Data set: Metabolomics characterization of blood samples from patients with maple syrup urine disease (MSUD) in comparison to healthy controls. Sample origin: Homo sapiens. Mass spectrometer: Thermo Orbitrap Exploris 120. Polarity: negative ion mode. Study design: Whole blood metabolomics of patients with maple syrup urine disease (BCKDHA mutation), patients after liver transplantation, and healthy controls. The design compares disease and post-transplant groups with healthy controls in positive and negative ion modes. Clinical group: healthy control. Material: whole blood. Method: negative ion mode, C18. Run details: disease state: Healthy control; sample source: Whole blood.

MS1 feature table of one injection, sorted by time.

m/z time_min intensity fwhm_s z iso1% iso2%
220.960 2.68 6.0e4 11 - - -
83.394 2.68 4.5e4 10 - - -
720.498 2.68 4.6e5 9 - - -
900.595 2.68 2.5e5 11 - - -
822.569 2.68 1.6e5 9 1 34 -
409.369 2.68 9.3e4 5 - - -
507.371 2.68 7.9e4 9 - - -
146.962 2.68 4.9e4 8 - - -
451.379 2.69 6.5e4 8 - - -
902.601 2.69 5.9e4 8 - - -
916.568 2.69 5.8e4 8 - - -
758.534 2.69 5.0e4 2 - - -
89.398 2.69 5.0e4 11 - - -
168.030 2.69 4.5e4 6 - - -
821.601 2.69 2.3e5 14 1 22 -
888.689 2.69 8.8e4 9 - - -
872.542 2.69 5.3e4 3 - - -
277.217 2.69 5.0e4 3 - - -
92.726 2.70 1.8e5 7 - - -
91.067 2.70 1.5e5 9 - - -
551.359 2.70 1.2e5 3 - - -
455.338 2.70 8.1e4 4 - - -
596.393 2.70 5.8e4 2 - - -
871.626 2.70 5.4e4 5 - - -
763.597 2.70 4.6e4 4 - - -
857.516 2.70 8.6e4 7 - - -
503.411 2.70 6.5e4 11 - - -
219.029 2.70 5.6e4 5 - - -
435.315 2.70 5.5e4 7 - - -
187.061 2.70 4.4e4 10 - - -
645.450 2.70 4.4e4 6 - - -
90.955 2.71 3.8e5 7 - - -
296.268 2.71 2.0e5 6 - - -
165.041 2.71 1.6e5 4 - - -
794.548 2.71 1.3e5 9 1 59 32
508.350 2.71 7.2e4 9 - - -
819.492 2.71 5.5e4 3 - - -
151.023 2.71 5.4e4 8 - - -
493.390 2.71 5.3e4 4 - - -
721.501 2.71 2.2e5 10 1 32 -
779.581 2.71 1.7e5 10 - - -
901.598 2.71 1.5e5 12 - - -
313.079 2.71 1.2e5 4 - - -
92.837 2.71 8.6e4 7 - - -
934.728 2.71 5.6e4 4 - - -
288.994 2.71 4.7e4 4 - - -
856.512 2.72 1.6e5 8 - - -
552.362 2.72 4.9e4 3 - - -
950.469 2.72 4.6e4 6 - - -
555.442 2.72 4.5e4 5 - - -
821.566 2.72 3.3e5 13 - - -
887.686 2.72 1.4e5 9 - - -
393.374 2.72 1.0e5 8 1 31 -
370.278 2.72 6.6e4 4 - - -
188.952 2.72 4.3e4 3 - - -
397.369 2.73 1.7e5 3 - - -
813.512 2.73 5.4e4 7 - - -
120.032 2.73 3.2e5 2 - - -
133.031 2.73 1.3e5 9 - - -
698.485 2.73 6.4e4 5 - - -
794.497 2.73 5.8e4 8 - - -
872.485 2.73 5.2e4 4 - - -
369.301 2.74 2.7e5 4 1 24 -
591.390 2.74 2.5e5 4 - - -
568.399 2.74 1.7e5 4 1 35 -
477.359 2.74 5.6e4 6 - - -
383.317 2.74 4.6e4 6 - - -
397.332 2.75 1.7e5 4 - - -
386.328 2.75 1.5e5 2 - - -
690.604 2.75 8.4e4 19 - - -
802.560 2.75 1.8e5 8 - - -
549.453 2.75 5.5e4 9 - - -
450.316 2.75 4.8e4 8 - - -
177.038 2.76 6.9e4 11 - - -
116.072 2.76 5.7e4 2 - - -
580.495 2.76 4.7e4 2 - - -
121.031 2.76 4.4e4 3 - - -
226.128 2.76 4.7e4 7 - - -
778.558 2.77 1.3e5 5 1 50 -
830.519 2.77 7.6e4 9 - - -
850.572 2.77 6.8e4 5 - - -
205.014 2.77 5.1e4 8 - - -
435.296 2.77 4.9e4 2 - - -
679.608 2.77 4.7e4 2 - - -
848.629 2.77 1.8e5 18 - - -
575.468 2.77 1.6e5 7 - - -
259.999 2.77 1.9e5 63 - - -
492.362 2.77 1.1e5 36 - - -
453.395 2.77 5.8e4 2 - - -
571.469 2.77 5.7e4 4 - - -
436.351 2.77 5.1e4 2 - - -
671.466 2.78 6.9e5 8 - - -
594.511 2.78 1.9e5 9 1 51 -
80.002 2.78 9.8e4 4 - - -
223.020 2.78 8.1e4 12 - - -
157.087 2.78 6.7e4 11 - - -
423.384 2.78 5.9e4 2 - - -
185.082 2.78 5.2e4 5 - - -
404.268 2.78 4.4e4 2 - - -
367.358 2.78 3.1e5 9 - - -
